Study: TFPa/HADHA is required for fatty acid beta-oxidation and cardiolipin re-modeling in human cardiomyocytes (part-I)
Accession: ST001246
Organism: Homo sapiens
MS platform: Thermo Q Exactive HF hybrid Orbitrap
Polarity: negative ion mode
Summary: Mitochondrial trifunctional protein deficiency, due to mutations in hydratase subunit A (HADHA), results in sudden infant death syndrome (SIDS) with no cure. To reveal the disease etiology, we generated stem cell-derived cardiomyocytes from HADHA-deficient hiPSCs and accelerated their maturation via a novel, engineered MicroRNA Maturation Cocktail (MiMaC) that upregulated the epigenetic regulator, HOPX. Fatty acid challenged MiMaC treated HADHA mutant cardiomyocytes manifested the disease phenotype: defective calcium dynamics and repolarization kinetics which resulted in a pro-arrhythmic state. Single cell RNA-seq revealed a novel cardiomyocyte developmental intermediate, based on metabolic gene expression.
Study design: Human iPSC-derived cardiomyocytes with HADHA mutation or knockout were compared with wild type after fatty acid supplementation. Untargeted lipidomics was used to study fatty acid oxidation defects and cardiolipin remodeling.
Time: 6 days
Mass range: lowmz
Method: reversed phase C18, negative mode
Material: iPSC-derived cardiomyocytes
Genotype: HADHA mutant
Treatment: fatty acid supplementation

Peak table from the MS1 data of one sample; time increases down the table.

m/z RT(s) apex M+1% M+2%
669.5799 429 1.5e5 21 -
692.6210 429 1.3e5 - -
481.3308 430 1.7e5 - -
109.0395 431 3.7e5 - -
899.7241 431 3.6e5 42 -
211.2276 431 2.0e5 - -
220.0196 431 1.9e5 - -
508.3497 431 1.6e5 20 -
885.7077 431 1.5e5 82 -
759.6117 431 1.3e5 - -
178.0613 432 1.8e5 - -
114.9350 433 2.0e5 - -
416.2840 433 1.2e5 - -
293.1759 433 6.9e5 17 -
302.0887 433 2.7e5 - -
450.3154 433 2.5e5 - -
687.5578 433 2.4e5 56 -
122.0348 433 2.1e5 - -
156.0557 433 1.5e5 - -
359.1534 433 1.5e5 - -
136.0505 433 1.4e5 - -
420.3230 433 1.3e5 - -
1023.7004 433 1.2e5 36 -
782.6080 433 6.8e5 56 18
344.1354 433 6.5e5 21 -
941.6954 433 4.1e5 64 -
331.2675 433 4.0e5 - -
955.7114 433 2.7e5 70 -
799.6708 433 2.0e5 61 -
673.5422 433 1.7e5 25 -
497.4581 433 1.5e5 29 -
141.0000 434 5.4e5 - -
212.1322 434 8.6e5 - -
927.6805 434 1.3e5 69 -
212.0852 435 9.8e5 11 -
849.6637 435 4.3e5 51 -
707.5749 435 3.6e5 18 -
212.0933 435 2.5e5 - -
876.6787 435 2.4e5 - -
166.0320 435 2.3e5 - -
717.5692 435 1.5e5 - -
681.5248 436 3.7e5 42 40
114.9350 436 2.3e5 - -
693.5590 436 1.9e5 - -
851.6642 436 1.7e5 48 -
329.1912 436 1.7e5 - -
226.0903 436 1.4e5 - -
155.0704 436 1.3e5 - -
144.0192 436 1.2e5 - -
507.3764 436 1.4e5 - -
208.3540 436 1.4e5 - -
931.6672 436 1.4e5 - -
788.5464 436 1.2e5 68 -
115.9195 437 6.3e5 - -
370.2439 437 1.5e5 - -
819.6403 437 1.2e5 - -
212.9242 437 1.5e5 - -
212.0208 439 5.6e5 - -
808.6242 439 2.7e5 73 -
212.0967 439 1.5e5 - -
212.0483 439 1.2e5 - -
115.9195 439 6.8e5 - -
220.0197 439 2.2e5 - -
394.2630 440 6.6e5 23 -
134.0348 440 2.3e5 - -
119.0239 440 2.5e5 - -
718.6126 440 1.9e5 49 22
212.0523 440 1.2e5 - -
368.2472 441 3.1e5 - -
121.9428 441 1.3e5 - -
655.5526 441 7.7e5 55 11
641.5371 441 2.5e5 38 -
631.5077 441 1.8e5 32 43
369.2407 442 5.9e5 - -
508.3497 442 1.7e5 - -
143.9903 442 2.3e5 - -
123.0552 442 1.3e5 - -
114.9350 443 2.4e5 - -
212.9243 443 1.4e5 - -
211.2298 443 1.4e5 - -
212.1000 443 1.2e5 - -
668.5945 444 2.5e5 38 -
651.6052 444 2.3e5 - -
667.5529 444 7.2e5 42 -
116.9273 444 6.5e5 - -
665.6212 444 2.0e5 59 -
481.3309 444 1.8e5 - -
641.5769 444 1.7e5 52 19
115.9195 445 1.0e6 - -
657.5237 445 4.1e5 40 -
693.5687 445 1.6e5 - -
707.5853 446 3.7e5 47 -
291.0074 446 2.4e5 - -
800.6191 446 1.3e5 - -
112.9844 447 6.1e5 - -
223.0198 447 1.8e5 - -
208.3538 447 1.4e5 - -
299.0061 447 1.3e5 - -
731.6312 447 2.7e5 54 -
638.6099 447 2.5e5 21 -
